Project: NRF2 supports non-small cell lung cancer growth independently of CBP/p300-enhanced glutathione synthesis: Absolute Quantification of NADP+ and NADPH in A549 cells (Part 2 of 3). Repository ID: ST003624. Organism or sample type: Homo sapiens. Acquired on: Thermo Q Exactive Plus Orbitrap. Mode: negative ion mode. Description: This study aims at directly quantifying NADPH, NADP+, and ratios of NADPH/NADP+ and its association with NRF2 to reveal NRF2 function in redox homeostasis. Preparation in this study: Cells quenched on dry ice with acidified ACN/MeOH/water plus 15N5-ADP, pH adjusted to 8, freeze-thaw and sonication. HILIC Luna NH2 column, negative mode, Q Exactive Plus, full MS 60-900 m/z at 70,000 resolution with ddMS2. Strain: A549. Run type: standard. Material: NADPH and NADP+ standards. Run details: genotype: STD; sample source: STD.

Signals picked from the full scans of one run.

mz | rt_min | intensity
202.030 | 6.98 | 2.6e4
94.981 | 7.00 | 1.2e6
156.944 | 7.00 | 1.1e6
61.988 | 7.00 | 1.0e6
132.982 | 7.00 | 4.4e5
73.030 | 7.00 | 4.0e5
141.012 | 7.02 | 3.0e5
99.007 | 7.02 | 1.9e5
156.944 | 7.04 | 1.0e6
132.982 | 7.04 | 4.6e5
61.988 | 7.04 | 9.4e5
172.966 | 7.05 | 6.8e4
141.012 | 7.06 | 3.0e5
76.970 | 7.06 | 3.0e5
173.962 | 7.06 | 3.1e4
216.973 | 7.06 | 2.6e4
232.913 | 7.06 | 2.6e4
172.952 | 7.07 | 7.7e4
172.950 | 7.07 | 7.6e4
141.012 | 7.08 | 2.9e5
156.944 | 7.09 | 1.1e6
73.030 | 7.09 | 4.0e5
216.978 | 7.09 | 3.0e4
155.947 | 7.10 | 1.5e6
232.937 | 7.10 | 2.6e4
61.988 | 7.11 | 1.0e6
141.012 | 7.11 | 2.9e5
99.007 | 7.11 | 2.2e5
172.966 | 7.11 | 6.9e4
141.012 | 7.12 | 3.1e5
94.981 | 7.13 | 1.1e6
175.043 | 7.13 | 9.4e5
196.903 | 7.14 | 2.9e4
132.982 | 7.14 | 4.5e5
216.981 | 7.14 | 4.1e4
60.020 | 7.14 | 4.0e4
158.941 | 7.14 | 3.0e4
76.970 | 7.15 | 3.1e5
172.952 | 7.15 | 7.7e4
94.981 | 7.17 | 1.1e6
154.941 | 7.18 | 1.3e5
141.012 | 7.18 | 2.8e5
132.982 | 7.21 | 4.6e5
143.021 | 7.22 | 2.9e5
141.030 | 7.22 | 4.4e4
217.027 | 7.22 | 3.6e4
376.045 | 7.22 | 2.8e4
173.962 | 7.22 | 3.6e4
73.030 | 7.23 | 4.3e5
99.007 | 7.23 | 2.1e5
540.001 | 7.23 | 3.0e4
94.981 | 7.25 | 1.1e6
132.982 | 7.25 | 4.5e5
172.950 | 7.25 | 7.9e4
175.043 | 7.27 | 9.3e5
141.013 | 7.27 | 2.7e5
76.970 | 7.28 | 3.2e5
175.043 | 7.29 | 8.9e5
202.029 | 7.29 | 2.8e4
141.012 | 7.31 | 2.9e5
73.030 | 7.32 | 4.2e5
76.970 | 7.32 | 3.0e5
155.947 | 7.33 | 1.4e6
61.988 | 7.34 | 9.7e5
156.944 | 7.34 | 9.9e5
141.012 | 7.34 | 3.1e5
154.941 | 7.34 | 1.3e5
217.027 | 7.34 | 3.0e4
61.988 | 7.35 | 9.4e5
175.043 | 7.36 | 9.7e5
68.996 | 7.37 | 1.1e5
61.021 | 7.37 | 5.3e4
376.997 | 7.37 | 2.8e4
299.013 | 7.38 | 2.8e4
141.012 | 7.38 | 3.5e5
76.970 | 7.38 | 3.1e5
61.988 | 7.39 | 9.8e5
143.021 | 7.40 | 3.1e5
142.017 | 7.40 | 1.1e5
94.981 | 7.41 | 1.1e6
172.965 | 7.41 | 6.2e4
156.944 | 7.41 | 1.0e6
73.030 | 7.41 | 4.6e5
76.970 | 7.41 | 3.0e5
140.999 | 7.44 | 2.6e4
156.944 | 7.45 | 1.1e6
76.970 | 7.46 | 3.2e5
94.981 | 7.47 | 1.1e6
61.988 | 7.48 | 9.5e5
172.951 | 7.48 | 7.3e4
217.026 | 7.49 | 3.2e4
143.021 | 7.51 | 3.0e5
73.030 | 7.51 | 4.1e5
232.937 | 7.51 | 2.6e4
94.981 | 7.52 | 1.1e6
216.980 | 7.52 | 3.4e4
142.017 | 7.53 | 4.7e5
197.061 | 7.54 | 3.8e4
165.014 | 7.54 | 3.7e4
156.944 | 7.54 | 1.0e6
94.981 | 7.55 | 1.1e6
120.022 | 7.55 | 5.2e5
141.023 | 7.55 | 2.6e5
205.013 | 7.55 | 9.8e4
61.988 | 7.56 | 1.0e6
142.017 | 7.56 | 5.7e5
73.030 | 7.56 | 4.2e5
120.524 | 7.56 | 1.0e5
96.978 | 7.56 | 3.4e4
164.513 | 7.56 | 2.5e5
143.021 | 7.57 | 2.8e5
285.041 | 7.57 | 2.7e5
241.051 | 7.57 | 1.2e5
154.942 | 7.57 | 1.2e5
216.971 | 7.57 | 2.9e4
156.944 | 7.57 | 1.1e6
132.982 | 7.58 | 4.2e5
351.012 | 7.58 | 8.8e4
172.951 | 7.58 | 8.6e4
232.967 | 7.58 | 2.7e4
164.012 | 7.59 | 1.5e6
175.043 | 7.59 | 9.5e5
120.022 | 7.59 | 5.8e5
141.012 | 7.59 | 3.2e5
143.021 | 7.60 | 2.9e5
142.518 | 7.60 | 1.1e5
141.012 | 7.61 | 3.1e5
73.030 | 7.61 | 4.2e5
196.053 | 7.61 | 1.3e5
331.036 | 7.61 | 5.2e4
99.007 | 7.62 | 2.1e5
216.980 | 7.62 | 3.4e4
76.970 | 7.63 | 3.3e5
141.028 | 7.63 | 4.4e4
132.982 | 7.64 | 4.9e5
156.944 | 7.65 | 1.1e6
73.030 | 7.66 | 4.2e5
76.970 | 7.66 | 3.1e5
78.959 | 7.66 | 3.9e4
703.005 | 7.66 | 2.8e4
217.035 | 7.66 | 2.7e4
232.913 | 7.66 | 2.6e4
132.982 | 7.67 | 4.9e5
154.942 | 7.67 | 1.3e5
378.985 | 7.67 | 6.3e4
119.035 | 7.67 | 3.1e4
94.981 | 7.69 | 1.1e6
61.988 | 7.69 | 1.0e6
94.981 | 7.71 | 1.1e6
156.944 | 7.71 | 1.1e6
99.007 | 7.71 | 2.3e5
175.003 | 7.71 | 4.2e4
330.893 | 7.71 | 3.0e4
76.970 | 7.71 | 2.9e5
60.020 | 7.73 | 3.6e4
87.045 | 7.73 | 2.7e4
156.944 | 7.73 | 1.0e6
216.986 | 7.73 | 7.8e4
116.929 | 7.74 | 2.3e5
196.903 | 7.74 | 2.7e4
61.988 | 7.75 | 1.0e6
76.970 | 7.75 | 3.0e5
172.965 | 7.75 | 6.4e4
216.972 | 7.75 | 3.0e4
172.951 | 7.75 | 7.6e4
175.043 | 7.76 | 1.0e6
143.021 | 7.76 | 3.0e5
61.988 | 7.76 | 1.1e6
132.982 | 7.76 | 4.6e5
89.025 | 7.76 | 1.5e5
94.981 | 7.77 | 1.1e6
216.979 | 7.78 | 3.5e4
156.944 | 7.80 | 1.1e6
61.021 | 7.80 | 5.5e4
142.017 | 7.80 | 3.7e4
94.981 | 7.81 | 1.1e6
76.970 | 7.82 | 2.8e5
216.966 | 7.82 | 2.7e4
156.944 | 7.84 | 9.6e5
143.021 | 7.84 | 3.0e5
96.978 | 7.84 | 3.0e4
94.981 | 7.84 | 1.1e6
76.970 | 7.84 | 3.0e5
141.030 | 7.84 | 3.9e4
217.026 | 7.84 | 3.6e4
216.982 | 7.85 | 4.6e4
61.988 | 7.86 | 1.0e6
156.944 | 7.89 | 1.0e6
132.982 | 7.89 | 4.5e5
73.030 | 7.89 | 4.2e5
61.988 | 7.90 | 9.5e5
94.981 | 7.91 | 1.1e6
76.970 | 7.91 | 3.1e5
143.021 | 7.91 | 3.1e5
141.012 | 7.91 | 2.9e5
154.941 | 7.91 | 1.2e5
155.002 | 7.92 | 3.8e5
61.988 | 7.93 | 1.0e6
141.023 | 7.93 | 2.8e5
172.966 | 7.93 | 7.6e4
